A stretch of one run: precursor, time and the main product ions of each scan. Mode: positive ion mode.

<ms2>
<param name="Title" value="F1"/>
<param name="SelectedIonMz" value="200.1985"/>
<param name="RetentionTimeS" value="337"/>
<msms>
<Peak mz="93.0511" height="7"/>
<Peak mz="93.0737" height="6"/>
<Peak mz="97.0693" height="7"/>
<Peak mz="100.0754" height="6"/>
<Peak mz="102.0956" height="6"/>
<Peak mz="116.1106" height="6"/>
<Peak mz="121.1068" height="7"/>
<Peak mz="135.1236" height="5"/>
<Peak mz="153.1286" height="5"/>
<Peak mz="163.1465" height="8"/>
<Peak mz="181.0893" height="5"/>
<Peak mz="181.1486" height="11"/>
<Peak mz="183.0919" height="6"/>
<Peak mz="200.1954" height="100"/>
</msms>
</ms2>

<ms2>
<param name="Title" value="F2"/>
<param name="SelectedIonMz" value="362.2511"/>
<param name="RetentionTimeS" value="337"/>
<msms>
<Peak mz="81.0659" height="39"/>
<Peak mz="82.0726" height="38"/>
<Peak mz="83.0823" height="39"/>
<Peak mz="97.0936" height="45"/>
<Peak mz="105.0350" height="51"/>
<Peak mz="127.1149" height="52"/>
<Peak mz="156.1091" height="37"/>
<Peak mz="163.0695" height="52"/>
<Peak mz="164.0768" height="46"/>
<Peak mz="173.1205" height="40"/>
<Peak mz="213.1184" height="40"/>
<Peak mz="239.1165" height="39"/>
<Peak mz="269.0851" height="46"/>
<Peak mz="362.2467" height="100"/>
</msms>
</ms2>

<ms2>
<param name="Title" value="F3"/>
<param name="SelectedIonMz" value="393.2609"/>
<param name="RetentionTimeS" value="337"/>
<msms>
<Peak mz="168.0393" height="4"/>
<Peak mz="169.0883" height="4"/>
<Peak mz="190.1073" height="4"/>
<Peak mz="193.1144" height="5"/>
<Peak mz="206.1360" height="4"/>
<Peak mz="211.0641" height="4"/>
<Peak mz="223.0651" height="4"/>
<Peak mz="233.1505" height="5"/>
<Peak mz="241.2009" height="4"/>
<Peak mz="334.2110" height="4"/>
<Peak mz="375.2440" height="4"/>
<Peak mz="377.2445" height="4"/>
<Peak mz="391.2534" height="20"/>
<Peak mz="393.2599" height="100"/>
</msms>
</ms2>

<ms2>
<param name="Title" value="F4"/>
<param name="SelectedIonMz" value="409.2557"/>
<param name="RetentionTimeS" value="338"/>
<msms>
<Peak mz="169.0473" height="15"/>
<Peak mz="253.1354" height="20"/>
<Peak mz="265.1353" height="19"/>
<Peak mz="279.1491" height="27"/>
<Peak mz="280.1586" height="14"/>
<Peak mz="283.1466" height="18"/>
<Peak mz="297.1615" height="66"/>
<Peak mz="307.1308" height="10"/>
<Peak mz="321.0962" height="9"/>
<Peak mz="321.1574" height="58"/>
<Peak mz="322.1661" height="19"/>
<Peak mz="391.2324" height="15"/>
<Peak mz="407.2361" height="15"/>
<Peak mz="409.2506" height="100"/>
</msms>
</ms2>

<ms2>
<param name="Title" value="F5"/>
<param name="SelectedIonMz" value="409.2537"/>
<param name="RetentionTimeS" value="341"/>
<msms>
<Peak mz="95.0854" height="10"/>
<Peak mz="255.1194" height="19"/>
<Peak mz="279.1410" height="16"/>
<Peak mz="293.2117" height="9"/>
<Peak mz="297.1755" height="10"/>
<Peak mz="321.1652" height="18"/>
<Peak mz="322.1600" height="17"/>
<Peak mz="390.2706" height="10"/>
<Peak mz="391.2017" height="9"/>
<Peak mz="391.2509" height="15"/>
<Peak mz="407.1494" height="13"/>
<Peak mz="407.2236" height="17"/>
<Peak mz="407.2707" height="16"/>
<Peak mz="409.2521" height="100"/>
</msms>
</ms2>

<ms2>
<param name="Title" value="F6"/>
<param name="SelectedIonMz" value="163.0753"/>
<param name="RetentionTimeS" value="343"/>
<msms>
<Peak mz="91.0551" height="7"/>
<Peak mz="105.0342" height="56"/>
<Peak mz="106.0364" height="5"/>
<Peak mz="119.0442" height="18"/>
<Peak mz="163.0729" height="100"/>
</msms>
</ms2>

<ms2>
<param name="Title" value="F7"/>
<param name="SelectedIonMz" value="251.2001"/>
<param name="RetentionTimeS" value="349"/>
<msms>
<Peak mz="95.0550" height="30"/>
<Peak mz="95.0858" height="50"/>
<Peak mz="109.0984" height="43"/>
<Peak mz="125.1024" height="30"/>
<Peak mz="143.0897" height="40"/>
<Peak mz="165.1286" height="57"/>
<Peak mz="175.1504" height="32"/>
<Peak mz="181.1346" height="40"/>
<Peak mz="192.1892" height="43"/>
<Peak mz="205.1927" height="45"/>
<Peak mz="215.1834" height="32"/>
<Peak mz="217.2000" height="32"/>
<Peak mz="233.1941" height="100"/>
<Peak mz="235.1954" height="42"/>
</msms>
</ms2>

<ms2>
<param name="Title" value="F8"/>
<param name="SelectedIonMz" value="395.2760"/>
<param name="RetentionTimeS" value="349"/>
<msms>
<Peak mz="97.1029" height="8"/>
<Peak mz="107.0817" height="7"/>
<Peak mz="109.1018" height="5"/>
<Peak mz="110.0634" height="4"/>
<Peak mz="135.1203" height="5"/>
<Peak mz="161.1044" height="4"/>
<Peak mz="175.0883" height="4"/>
<Peak mz="191.1524" height="5"/>
<Peak mz="221.1136" height="6"/>
<Peak mz="239.1144" height="4"/>
<Peak mz="267.1411" height="4"/>
<Peak mz="393.1255" height="6"/>
<Peak mz="393.2540" height="9"/>
<Peak mz="395.2717" height="100"/>
</msms>
</ms2>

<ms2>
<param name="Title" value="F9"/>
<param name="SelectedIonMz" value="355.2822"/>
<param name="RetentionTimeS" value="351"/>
<msms>
<Peak mz="109.1038" height="32"/>
<Peak mz="121.1007" height="20"/>
<Peak mz="123.1120" height="25"/>
<Peak mz="147.1199" height="26"/>
<Peak mz="162.1393" height="17"/>
<Peak mz="245.2238" height="48"/>
<Peak mz="263.2332" height="76"/>
<Peak mz="264.2398" height="22"/>
<Peak mz="337.2436" height="20"/>
<Peak mz="338.2762" height="23"/>
<Peak mz="353.1934" height="38"/>
<Peak mz="353.2293" height="25"/>
<Peak mz="353.2667" height="56"/>
<Peak mz="355.2793" height="100"/>
</msms>
</ms2>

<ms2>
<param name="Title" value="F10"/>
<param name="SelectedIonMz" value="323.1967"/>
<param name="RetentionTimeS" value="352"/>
<msms>
<Peak mz="93.0723" height="38"/>
<Peak mz="99.0725" height="26"/>
<Peak mz="156.9873" height="100"/>
<Peak mz="177.1425" height="25"/>
<Peak mz="211.0742" height="42"/>
<Peak mz="213.0505" height="34"/>
<Peak mz="217.1424" height="26"/>
<Peak mz="267.1366" height="32"/>
<Peak mz="281.2092" height="26"/>
<Peak mz="295.0762" height="26"/>
<Peak mz="305.1478" height="35"/>
<Peak mz="305.2077" height="38"/>
<Peak mz="305.2488" height="56"/>
<Peak mz="307.2605" height="39"/>
</msms>
</ms2>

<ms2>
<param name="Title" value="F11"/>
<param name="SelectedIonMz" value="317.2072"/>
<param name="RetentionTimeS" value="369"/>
<msms>
<Peak mz="99.0624" height="2"/>
<Peak mz="105.0391" height="3"/>
<Peak mz="107.0820" height="2"/>
<Peak mz="119.0775" height="2"/>
<Peak mz="149.0573" height="24"/>
<Peak mz="150.0651" height="12"/>
<Peak mz="151.0617" height="3"/>
<Peak mz="183.1035" height="2"/>
<Peak mz="189.1098" height="2"/>
<Peak mz="279.1893" height="4"/>
<Peak mz="280.2321" height="3"/>
<Peak mz="281.1660" height="2"/>
<Peak mz="297.1909" height="2"/>
<Peak mz="317.2065" height="100"/>
</msms>
</ms2>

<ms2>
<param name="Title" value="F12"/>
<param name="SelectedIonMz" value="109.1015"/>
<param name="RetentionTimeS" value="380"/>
<msms>
<Peak mz="98.5169" height="16"/>
<Peak mz="109.1005" height="100"/>
</msms>
</ms2>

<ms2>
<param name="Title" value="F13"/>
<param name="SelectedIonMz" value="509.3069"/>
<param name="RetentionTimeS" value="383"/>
<msms>
<Peak mz="123.0776" height="33"/>
<Peak mz="133.0905" height="15"/>
<Peak mz="167.0677" height="13"/>
<Peak mz="195.0772" height="30"/>
<Peak mz="195.0984" height="58"/>
<Peak mz="196.1025" height="12"/>
<Peak mz="207.1006" height="36"/>
<Peak mz="247.1285" height="51"/>
<Peak mz="461.3271" height="32"/>
<Peak mz="495.3676" height="13"/>
<Peak mz="506.2936" height="17"/>
<Peak mz="506.3276" height="28"/>
<Peak mz="507.3245" height="100"/>
<Peak mz="509.3082" height="43"/>
</msms>
</ms2>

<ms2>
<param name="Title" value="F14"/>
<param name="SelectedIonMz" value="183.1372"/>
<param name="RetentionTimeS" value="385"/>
<msms>
<Peak mz="83.0894" height="10"/>
<Peak mz="94.0656" height="9"/>
<Peak mz="99.0453" height="6"/>
<Peak mz="113.0695" height="9"/>
<Peak mz="113.0903" height="9"/>
<Peak mz="141.0986" height="3"/>
<Peak mz="165.0931" height="8"/>
<Peak mz="183.1356" height="100"/>
</msms>
</ms2>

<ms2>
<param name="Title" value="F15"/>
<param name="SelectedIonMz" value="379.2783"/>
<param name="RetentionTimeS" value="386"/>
<msms>
<Peak mz="96.0955" height="1"/>
<Peak mz="125.1031" height="1"/>
<Peak mz="167.0733" height="1"/>
<Peak mz="171.0784" height="1"/>
<Peak mz="189.1178" height="1"/>
<Peak mz="195.0514" height="1"/>
<Peak mz="277.1841" height="1"/>
<Peak mz="278.2457" height="1"/>
<Peak mz="335.2003" height="1"/>
<Peak mz="345.2833" height="1"/>
<Peak mz="349.3952" height="1"/>
<Peak mz="363.2964" height="3"/>
<Peak mz="377.2671" height="5"/>
<Peak mz="379.2776" height="100"/>
</msms>
</ms2>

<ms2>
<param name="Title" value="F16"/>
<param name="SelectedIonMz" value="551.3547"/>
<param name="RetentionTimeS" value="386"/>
<msms>
<Peak mz="89.0572" height="2"/>
<Peak mz="133.0828" height="2"/>
<Peak mz="175.0956" height="2"/>
<Peak mz="199.0957" height="2"/>
<Peak mz="227.1234" height="2"/>
<Peak mz="227.1634" height="2"/>
<Peak mz="233.0869" height="2"/>
<Peak mz="271.1571" height="2"/>
<Peak mz="303.1350" height="2"/>
<Peak mz="319.2325" height="2"/>
<Peak mz="533.3841" height="2"/>
<Peak mz="549.3350" height="3"/>
<Peak mz="549.3651" height="3"/>
<Peak mz="551.3519" height="100"/>
</msms>
</ms2>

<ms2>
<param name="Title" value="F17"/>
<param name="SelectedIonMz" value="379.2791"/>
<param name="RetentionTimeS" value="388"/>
<msms>
<Peak mz="93.0724" height="6"/>
<Peak mz="195.0424" height="5"/>
<Peak mz="199.0659" height="5"/>
<Peak mz="214.1837" height="5"/>
<Peak mz="220.1620" height="8"/>
<Peak mz="245.1576" height="5"/>
<Peak mz="247.1882" height="5"/>
<Peak mz="268.1508" height="5"/>
<Peak mz="273.1801" height="5"/>
<Peak mz="279.2234" height="5"/>
<Peak mz="363.3083" height="8"/>
<Peak mz="377.2596" height="29"/>
<Peak mz="377.3159" height="20"/>
<Peak mz="379.2807" height="100"/>
</msms>
</ms2>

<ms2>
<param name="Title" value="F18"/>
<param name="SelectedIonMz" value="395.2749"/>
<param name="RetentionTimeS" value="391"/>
<msms>
<Peak mz="97.0271" height="3"/>
<Peak mz="140.0327" height="4"/>
<Peak mz="153.0508" height="16"/>
<Peak mz="172.0304" height="3"/>
<Peak mz="225.1072" height="8"/>
<Peak mz="239.1237" height="17"/>
<Peak mz="240.1290" height="3"/>
<Peak mz="279.1558" height="11"/>
<Peak mz="293.1755" height="8"/>
<Peak mz="377.2578" height="10"/>
<Peak mz="377.3230" height="4"/>
<Peak mz="378.2947" height="3"/>
<Peak mz="393.3127" height="3"/>
<Peak mz="395.2750" height="100"/>
</msms>
</ms2>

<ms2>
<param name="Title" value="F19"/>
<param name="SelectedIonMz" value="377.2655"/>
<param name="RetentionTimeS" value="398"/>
<msms>
<Peak mz="85.0953" height="1"/>
<Peak mz="89.0602" height="2"/>
<Peak mz="133.0788" height="4"/>
<Peak mz="149.0578" height="1"/>
<Peak mz="151.0958" height="2"/>
<Peak mz="187.1229" height="1"/>
<Peak mz="195.1216" height="20"/>
<Peak mz="196.1234" height="2"/>
<Peak mz="253.1513" height="1"/>
<Peak mz="271.2552" height="1"/>
<Peak mz="337.2656" height="1"/>
<Peak mz="375.2468" height="1"/>
<Peak mz="375.3177" height="1"/>
<Peak mz="377.2641" height="100"/>
</msms>
</ms2>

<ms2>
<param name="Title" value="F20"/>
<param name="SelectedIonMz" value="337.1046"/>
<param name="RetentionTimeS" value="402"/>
<msms>
<Peak mz="95.0489" height="95"/>
<Peak mz="95.0856" height="57"/>
<Peak mz="153.0910" height="100"/>
<Peak mz="161.0977" height="96"/>
<Peak mz="173.1204" height="88"/>
<Peak mz="177.1228" height="57"/>
<Peak mz="203.1433" height="66"/>
<Peak mz="222.1744" height="59"/>
<Peak mz="225.2147" height="85"/>
<Peak mz="265.2229" height="69"/>
<Peak mz="283.0092" height="69"/>
<Peak mz="319.2939" height="60"/>
<Peak mz="321.2571" height="67"/>
<Peak mz="335.2675" height="100"/>
</msms>
</ms2>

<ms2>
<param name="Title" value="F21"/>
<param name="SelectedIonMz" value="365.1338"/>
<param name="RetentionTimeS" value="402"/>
<msms>
<Peak mz="97.0919" height="5"/>
<Peak mz="109.0433" height="6"/>
<Peak mz="109.0985" height="6"/>
<Peak mz="145.0825" height="5"/>
<Peak mz="159.0726" height="5"/>
<Peak mz="201.1432" height="7"/>
<Peak mz="209.1068" height="6"/>
<Peak mz="289.2541" height="6"/>
<Peak mz="291.1915" height="7"/>
<Peak mz="291.2097" height="5"/>
<Peak mz="303.2217" height="7"/>
<Peak mz="325.2032" height="12"/>
<Peak mz="347.2591" height="6"/>
<Peak mz="365.1317" height="100"/>
</msms>
</ms2>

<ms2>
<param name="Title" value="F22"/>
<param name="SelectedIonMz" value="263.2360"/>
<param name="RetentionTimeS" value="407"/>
<msms>
<Peak mz="83.0465" height="10"/>
<Peak mz="92.0476" height="9"/>
<Peak mz="105.0698" height="12"/>
<Peak mz="107.0891" height="9"/>
<Peak mz="121.1005" height="10"/>
<Peak mz="149.1331" height="17"/>
<Peak mz="163.1437" height="15"/>
<Peak mz="179.1807" height="14"/>
<Peak mz="229.1436" height="9"/>
<Peak mz="245.2199" height="22"/>
<Peak mz="246.2339" height="17"/>
<Peak mz="247.2248" height="10"/>
<Peak mz="261.1890" height="8"/>
<Peak mz="263.2325" height="100"/>
</msms>
</ms2>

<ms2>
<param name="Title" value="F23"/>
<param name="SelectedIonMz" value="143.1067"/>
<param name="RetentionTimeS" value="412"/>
<msms>
<Peak mz="107.0912" height="29"/>
<Peak mz="125.0955" height="55"/>
<Peak mz="143.1097" height="100"/>
</msms>
</ms2>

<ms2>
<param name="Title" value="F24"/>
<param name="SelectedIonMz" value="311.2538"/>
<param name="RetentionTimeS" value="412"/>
<msms>
<Peak mz="133.0993" height="4"/>
<Peak mz="137.0966" height="4"/>
<Peak mz="167.1377" height="4"/>
<Peak mz="171.1132" height="6"/>
<Peak mz="173.1144" height="6"/>
<Peak mz="181.1112" height="5"/>
<Peak mz="235.2064" height="4"/>
<Peak mz="241.1949" height="5"/>
<Peak mz="275.1924" height="7"/>
<Peak mz="291.2379" height="4"/>
<Peak mz="293.1693" height="5"/>
<Peak mz="293.2053" height="13"/>
<Peak mz="295.2538" height="6"/>
<Peak mz="311.2502" height="100"/>
</msms>
</ms2>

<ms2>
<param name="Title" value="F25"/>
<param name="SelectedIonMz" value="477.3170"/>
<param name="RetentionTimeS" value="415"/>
<msms>
<Peak mz="159.1142" height="4"/>
<Peak mz="165.0825" height="5"/>
<Peak mz="181.0855" height="4"/>
<Peak mz="183.1068" height="6"/>
<Peak mz="247.1263" height="40"/>
<Peak mz="248.1398" height="5"/>
<Peak mz="293.1697" height="7"/>
<Peak mz="317.2018" height="14"/>
<Peak mz="318.2051" height="9"/>
<Peak mz="333.2014" height="6"/>
<Peak mz="335.2166" height="100"/>
<Peak mz="336.2219" height="12"/>
<Peak mz="475.3105" height="4"/>
<Peak mz="477.3216" height="60"/>
</msms>
</ms2>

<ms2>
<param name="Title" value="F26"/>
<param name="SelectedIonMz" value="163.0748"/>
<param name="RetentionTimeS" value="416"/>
<msms>
<Peak mz="101.0996" height="12"/>
<Peak mz="105.0140" height="11"/>
<Peak mz="105.0350" height="56"/>
<Peak mz="163.0714" height="100"/>
</msms>
</ms2>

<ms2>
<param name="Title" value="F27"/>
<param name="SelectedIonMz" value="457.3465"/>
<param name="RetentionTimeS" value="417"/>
<msms>
<Peak mz="81.0740" height="3"/>
<Peak mz="95.0851" height="4"/>
<Peak mz="111.0783" height="5"/>
<Peak mz="143.1111" height="4"/>
<Peak mz="189.1169" height="4"/>
<Peak mz="209.1186" height="4"/>
<Peak mz="211.1362" height="5"/>
<Peak mz="211.2060" height="21"/>
<Peak mz="212.2156" height="4"/>
<Peak mz="225.1324" height="4"/>
<Peak mz="229.2104" height="7"/>
<Peak mz="455.2834" height="8"/>
<Peak mz="455.3327" height="10"/>
<Peak mz="457.3458" height="100"/>
</msms>
</ms2>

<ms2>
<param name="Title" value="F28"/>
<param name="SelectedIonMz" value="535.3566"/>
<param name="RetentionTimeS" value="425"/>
<msms>
<Peak mz="165.0881" height="10"/>
<Peak mz="183.1001" height="9"/>
<Peak mz="207.1346" height="67"/>
<Peak mz="249.1461" height="11"/>
<Peak mz="251.1267" height="21"/>
<Peak mz="266.1499" height="19"/>
<Peak mz="267.1532" height="15"/>
<Peak mz="291.1964" height="12"/>
<Peak mz="298.1376" height="27"/>
<Peak mz="305.1703" height="28"/>
<Peak mz="325.1951" height="12"/>
<Peak mz="376.2442" height="9"/>
<Peak mz="533.3474" height="13"/>
<Peak mz="535.3600" height="100"/>
</msms>
</ms2>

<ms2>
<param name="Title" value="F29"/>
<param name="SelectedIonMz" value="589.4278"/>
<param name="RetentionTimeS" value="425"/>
<msms>
<Peak mz="102.0632" height="3"/>
<Peak mz="171.1079" height="4"/>
<Peak mz="195.1037" height="3"/>
<Peak mz="229.1495" height="4"/>
<Peak mz="261.1048" height="3"/>
<Peak mz="277.2216" height="12"/>
<Peak mz="281.2128" height="3"/>
<Peak mz="293.2053" height="3"/>
<Peak mz="295.2254" height="10"/>
<Peak mz="335.2134" height="3"/>
<Peak mz="411.3442" height="3"/>
<Peak mz="417.2736" height="3"/>
<Peak mz="587.4258" height="6"/>
<Peak mz="589.4289" height="100"/>
</msms>
</ms2>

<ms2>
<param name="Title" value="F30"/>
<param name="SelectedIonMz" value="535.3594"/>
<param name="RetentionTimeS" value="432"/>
<msms>
<Peak mz="165.0838" height="16"/>
<Peak mz="207.0992" height="40"/>
<Peak mz="207.1325" height="100"/>
<Peak mz="208.1376" height="11"/>
<Peak mz="249.1451" height="22"/>
<Peak mz="251.1254" height="50"/>
<Peak mz="266.1436" height="12"/>
<Peak mz="267.1581" height="31"/>
<Peak mz="281.1405" height="13"/>
<Peak mz="298.1366" height="57"/>
<Peak mz="325.2059" height="9"/>
<Peak mz="533.3311" height="26"/>
<Peak mz="533.3976" height="14"/>
<Peak mz="535.3599" height="100"/>
</msms>
</ms2>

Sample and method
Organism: Homo sapiens
Mass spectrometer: maXis
Preparation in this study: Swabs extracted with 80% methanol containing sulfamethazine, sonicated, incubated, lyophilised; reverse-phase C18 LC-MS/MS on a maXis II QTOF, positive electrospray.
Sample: extract: 80% methanol; treatment: decomposition of donor body outdoors; material: skin swab; clinical group: deceased; method: reverse phase C18, positive ESI, maXis II
Project: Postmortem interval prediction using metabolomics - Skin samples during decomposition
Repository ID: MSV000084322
